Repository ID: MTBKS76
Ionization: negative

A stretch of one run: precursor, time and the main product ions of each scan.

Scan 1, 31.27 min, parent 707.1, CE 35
mz	abundance
593.0	100
660.8	27
594.1	22
595.1	4
659.0	3
463.0	3
683.0	3

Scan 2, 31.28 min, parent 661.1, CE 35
mz	abundance
593.1	100
599.3	13
594.0	9
600.3	4

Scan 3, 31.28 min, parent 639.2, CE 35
mz	abundance
351.0	100
617.1	45
618.2	30
417.0	28
619.1	25
592.9	20
418.0	18
475.2	17
263.1	15
621.1	12
330.2	12
615.1	12
333.2	11
493.3	11
593.8	11
289.0	10
565.2	10
389.1	8

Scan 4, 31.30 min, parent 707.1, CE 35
mz	abundance
593.0	100
660.9	22
594.1	17
595.1	4
660.1	4

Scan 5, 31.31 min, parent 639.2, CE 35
mz	abundance
351.0	100
618.0	34
616.9	33
593.2	28
594.1	18
417.1	17
418.1	17
331.1	14
637.3	13
329.8	12
475.1	12
615.7	11
621.1	10
615.0	10
279.0	10
550.1	10
565.2	9
475.9	8

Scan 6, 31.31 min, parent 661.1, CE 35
mz	abundance
593.1	100
594.1	9
599.3	8
600.4	3

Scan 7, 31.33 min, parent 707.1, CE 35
mz	abundance
593.1	100
594.0	19
661.1	16
660.3	7
659.0	3

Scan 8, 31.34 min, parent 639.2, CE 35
mz	abundance
351.0	100
617.1	52
593.2	50
618.0	40
417.0	37
615.0	26
637.2	26
619.2	24
352.1	23
565.1	16
549.2	15
418.0	14
594.3	14
620.0	11
331.0	9
621.0	8
476.3	7
475.0	7

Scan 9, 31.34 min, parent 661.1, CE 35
mz	abundance
593.1	100
594.1	9
599.3	6

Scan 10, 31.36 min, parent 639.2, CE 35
mz	abundance
351.0	100
593.1	69
417.4	61
617.1	51
637.0	45
331.1	33
618.1	30
565.1	27
330.0	23
549.3	20
475.1	20
615.3	18
614.5	16
492.9	15
353.1	12
402.5	11
278.9	11
333.0	10

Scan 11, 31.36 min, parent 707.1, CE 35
mz	abundance
593.0	100
660.9	19
594.1	17
659.0	3
595.3	2

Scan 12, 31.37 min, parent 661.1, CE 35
mz	abundance
593.1	100
594.0	7
599.3	6

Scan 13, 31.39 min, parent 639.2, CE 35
mz	abundance
351.1	100
617.1	47
417.2	34
620.2	28
352.0	22
593.0	20
637.1	16
592.2	16
618.1	15
619.0	14
615.2	13
333.3	12
474.9	9
565.2	7
353.0	7
330.0	7
331.1	7
588.7	5

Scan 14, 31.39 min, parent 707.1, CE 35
mz	abundance
593.1	100
594.0	19
661.1	14
660.1	3
658.9	3
595.1	2

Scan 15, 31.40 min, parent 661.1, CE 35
mz	abundance
593.1	100
594.2	9
599.2	6
615.1	2

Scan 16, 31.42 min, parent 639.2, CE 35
mz	abundance
351.1	100
617.1	30
417.0	28
619.1	27
593.0	23
352.1	21
618.1	19
331.1	18
615.0	16
620.2	16
312.9	12
565.0	10
594.0	10
279.1	9
637.1	8
550.2	8
418.1	7
475.1	7

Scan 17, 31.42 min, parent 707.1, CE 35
mz	abundance
593.1	100
594.1	20
661.0	18
660.1	6
659.0	4
595.2	4

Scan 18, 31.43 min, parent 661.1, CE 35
mz	abundance
593.1	100
594.1	9
599.3	7
600.4	3

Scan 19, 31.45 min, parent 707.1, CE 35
mz	abundance
593.1	100
594.1	22
661.1	18
660.5	8
595.2	5
658.9	2

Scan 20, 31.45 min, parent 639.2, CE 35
mz	abundance
351.0	100
593.1	34
417.0	31
617.0	30
618.1	29
565.1	20
549.1	18
591.9	17
637.1	12
330.0	12
615.1	12
352.2	11
619.1	9
418.0	9
331.0	7
429.0	7
566.2	7
620.1	6

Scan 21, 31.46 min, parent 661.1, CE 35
mz	abundance
593.1	100
599.3	9
594.1	8
600.4	4

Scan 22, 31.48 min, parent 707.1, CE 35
mz	abundance
593.0	100
660.9	30
594.0	20
659.0	5
595.0	4
462.8	3

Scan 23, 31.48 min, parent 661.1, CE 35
mz	abundance
593.1	100
599.3	15
594.2	6
600.3	6
601.4	2

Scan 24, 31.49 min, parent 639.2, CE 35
mz	abundance
351.0	100
617.2	67
417.0	56
330.1	53
592.8	46
502.7	42
329.3	40
389.2	34
615.7	31
418.1	30
595.2	30
577.1	29
570.8	27
549.7	25
608.3	25
618.5	22
554.5	20
569.5	17

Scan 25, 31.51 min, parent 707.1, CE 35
mz	abundance
593.1	100
660.9	35
594.1	26
595.0	5
462.8	4
660.0	4
686.9	3
689.0	3
601.3	2
659.0	2
663.3	2

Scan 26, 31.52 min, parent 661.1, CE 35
mz	abundance
593.1	100
599.3	31
600.3	11
594.0	6
601.3	4

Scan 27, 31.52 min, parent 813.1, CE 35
mz	abundance
593.1	100
793.2	3
766.8	3

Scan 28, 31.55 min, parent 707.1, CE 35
mz	abundance
593.1	100
660.9	47
594.1	17
661.8	12
462.7	9
638.1	5
589.3	5
675.5	5
659.8	5
465.4	4
646.8	4
684.6	4
681.2	4
615.5	4
335.0	3
637.0	3
658.7	3
571.7	3

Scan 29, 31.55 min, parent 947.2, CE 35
mz	abundance
741.1	100
742.0	29
723.1	14
755.1	7
724.2	4
756.0	2

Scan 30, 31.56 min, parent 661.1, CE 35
mz	abundance
593.1	100
599.3	72
600.3	26
601.3	9
594.2	5

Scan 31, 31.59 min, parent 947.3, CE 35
mz	abundance
741.1	100
742.1	29
723.0	14
755.1	7
724.1	4

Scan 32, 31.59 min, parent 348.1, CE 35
mz	abundance
304.0	100
207.0	90
290.9	23
305.1	4
278.9	2
208.1	2

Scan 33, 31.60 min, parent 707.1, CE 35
mz	abundance
660.8	100
593.1	99
462.9	33
674.0	27
594.2	23
689.3	20
647.1	19
570.7	16
638.6	15
460.5	14
486.7	12
625.3	12
658.7	11
662.2	11
685.5	11
464.9	9
335.0	9
647.9	9

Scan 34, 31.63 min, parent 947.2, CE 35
mz	abundance
741.1	100
742.1	30
723.1	16
755.1	6
724.1	4

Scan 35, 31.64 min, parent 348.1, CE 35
mz	abundance
304.1	100
207.0	90
290.9	24
305.1	6
208.0	3
279.0	3

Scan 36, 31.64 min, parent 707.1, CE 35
mz	abundance
661.0	100
593.2	71
647.0	43
463.0	34
684.0	26
659.7	24
673.3	22
638.0	21
371.2	20
601.5	17
550.1	16
594.0	14
465.1	14
687.7	14
689.1	13
662.0	13
626.7	12
636.9	12

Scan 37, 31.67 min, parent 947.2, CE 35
mz	abundance
741.0	100
742.1	28
723.1	14
755.0	7
724.2	5
756.2	2

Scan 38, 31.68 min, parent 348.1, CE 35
mz	abundance
206.9	100
304.0	100
290.9	29
305.0	6
208.1	3
278.9	2

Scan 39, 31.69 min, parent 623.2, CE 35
mz	abundance
314.9	100
300.0	20
316.0	16
271.0	6
301.0	2
255.1	2

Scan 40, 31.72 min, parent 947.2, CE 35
mz	abundance
741.1	100
742.1	30
723.1	16
755.1	7
724.1	5
756.2	2

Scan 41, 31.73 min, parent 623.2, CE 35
mz	abundance
315.1	100
300.0	19
316.1	12
270.9	6
255.0	3
301.0	2
272.1	2

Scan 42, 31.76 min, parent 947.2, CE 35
mz	abundance
741.1	100
742.1	33
723.1	16
755.1	7
724.1	5
756.2	2

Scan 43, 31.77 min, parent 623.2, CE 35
mz	abundance
315.0	100
300.1	18
316.0	14
271.0	5
255.1	3
272.2	3
301.1	3

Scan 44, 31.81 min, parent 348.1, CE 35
mz	abundance
304.1	100
206.9	98
290.9	25
305.1	4
208.0	3

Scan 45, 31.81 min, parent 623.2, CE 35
mz	abundance
315.0	100
300.0	22
316.0	14
271.0	4
301.0	3
255.0	3

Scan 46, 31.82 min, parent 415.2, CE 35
mz	abundance
304.1	100
207.0	97
178.9	79
348.0	71
368.9	36
283.0	30
224.8	27
275.0	17
161.0	6
143.0	5
369.7	4
180.0	4
278.7	3
274.3	2
346.8	2

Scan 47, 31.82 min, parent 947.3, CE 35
mz	abundance
741.1	100
742.2	31
723.0	16
755.1	6
724.0	6

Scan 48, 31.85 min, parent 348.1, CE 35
mz	abundance
207.0	100
304.0	99
290.8	25
305.1	5
278.9	4
208.0	4

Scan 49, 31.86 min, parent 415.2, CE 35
mz	abundance
207.0	100
304.0	94
179.0	84
348.0	62
368.9	37
224.9	31
283.1	25
274.9	17
369.9	10
143.0	9
161.0	8
347.1	6
368.3	5
278.9	4
149.0	2

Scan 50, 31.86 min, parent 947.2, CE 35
mz	abundance
741.0	100
742.1	30
723.1	13
755.1	8
724.1	6
756.0	3
737.2	2

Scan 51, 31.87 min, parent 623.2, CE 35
mz	abundance
315.0	100
300.1	30
316.1	14
271.0	6
255.0	4
301.1	3
272.2	2

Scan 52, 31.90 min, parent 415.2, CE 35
mz	abundance
207.1	100
304.1	94
347.9	68
179.0	61
368.9	33
283.0	22
224.9	21
275.0	15
369.9	7
160.8	5
143.0	5
180.0	3
278.7	3
130.8	2
379.8	2

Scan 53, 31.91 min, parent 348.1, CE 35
mz	abundance
304.0	100
207.0	99
290.9	28
305.1	8
208.0	4
278.9	2

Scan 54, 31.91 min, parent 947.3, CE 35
mz	abundance
741.0	100
742.1	31
723.1	14
755.0	6
724.0	5
737.1	3

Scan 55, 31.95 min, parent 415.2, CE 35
mz	abundance
207.1	100
304.1	93
347.9	60
178.9	32
369.0	17
224.9	15
274.9	12
283.0	10
369.9	7
347.1	6
160.9	3
180.0	3
368.3	3
143.0	2

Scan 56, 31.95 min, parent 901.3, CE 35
mz	abundance
854.8	100
853.2	76
833.5	66
855.7	63
881.0	57
854.0	49
879.2	33
706.3	24
735.6	22
690.2	21
852.3	21
864.5	20
612.2	19
832.0	18
860.7	18
286.9	18
859.5	17
438.5	17

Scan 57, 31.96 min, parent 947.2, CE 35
mz	abundance
741.0	100
742.2	31
723.1	18
755.1	7
724.2	5
756.0	2

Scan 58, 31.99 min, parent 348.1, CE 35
mz	abundance
207.0	100
304.0	100
290.8	24
305.1	5
208.1	3
279.0	3

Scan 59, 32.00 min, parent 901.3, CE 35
mz	abundance
855.3	100
853.7	88
833.2	86
854.7	80
832.6	67
607.3	65
881.3	46
867.0	39
852.7	38
879.0	31
856.2	30
803.1	27
286.8	27
635.5	24
884.8	23
659.0	22
764.6	21
652.9	21

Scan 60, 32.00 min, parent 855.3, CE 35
mz	abundance
609.0	100
610.0	32
301.0	7
547.1	6
548.1	2

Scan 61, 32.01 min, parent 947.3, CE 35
mz	abundance
741.1	100
742.1	27
723.0	13
755.1	6
724.1	5

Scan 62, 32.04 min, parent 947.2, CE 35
mz	abundance
741.1	100
742.2	31
723.1	14
755.1	6
724.2	5

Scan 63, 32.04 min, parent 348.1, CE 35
mz	abundance
207.0	100
304.0	97
290.8	25
305.1	5
208.0	3
278.9	3

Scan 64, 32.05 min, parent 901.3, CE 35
mz	abundance
855.1	100
879.3	50
832.3	36
853.0	35
607.3	30
833.4	29
880.1	23
590.9	21
853.8	21
855.8	20
877.5	19
738.3	19
862.2	15
551.2	14
601.1	13
809.0	13
693.9	13
666.3	13

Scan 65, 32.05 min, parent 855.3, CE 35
mz	abundance
609.0	100
610.0	31
301.0	6
547.1	6

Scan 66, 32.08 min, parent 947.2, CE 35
mz	abundance
741.1	100
742.1	33
723.1	15
755.1	6
724.1	4
756.2	3

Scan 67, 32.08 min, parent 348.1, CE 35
mz	abundance
304.0	100
207.0	95
290.9	24
208.1	5
305.2	4
278.9	3

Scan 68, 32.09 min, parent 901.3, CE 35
mz	abundance
853.8	100
852.9	98
855.0	96
833.3	71
832.7	65
883.6	53
607.2	52
679.9	42
723.5	37
766.5	33
796.4	33
857.0	29
780.5	27
433.5	27
695.1	24
700.1	24
528.9	22
867.5	21

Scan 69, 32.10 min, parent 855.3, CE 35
mz	abundance
609.0	100
610.1	27
301.1	6
547.2	6

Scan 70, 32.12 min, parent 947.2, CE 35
mz	abundance
741.1	100
742.1	34
723.1	14
755.1	7
724.1	4
756.2	2

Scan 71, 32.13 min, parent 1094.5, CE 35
mz	abundance
1048.2	100
1046.2	2

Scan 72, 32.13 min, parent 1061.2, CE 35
mz	abundance
1014.0	100
947.1	64
1014.9	37
930.6	36
1029.5	29
992.9	26
971.6	26
817.1	24
819.8	19
1024.9	19
1013.0	19
768.9	17
983.4	17
1042.4	16
723.2	16
961.3	14
752.2	12
575.9	12

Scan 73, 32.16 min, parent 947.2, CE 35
mz	abundance
741.1	100
742.0	31
723.1	14
755.0	6
724.1	4
756.1	2

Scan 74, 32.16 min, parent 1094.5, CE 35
mz	abundance
1048.3	100
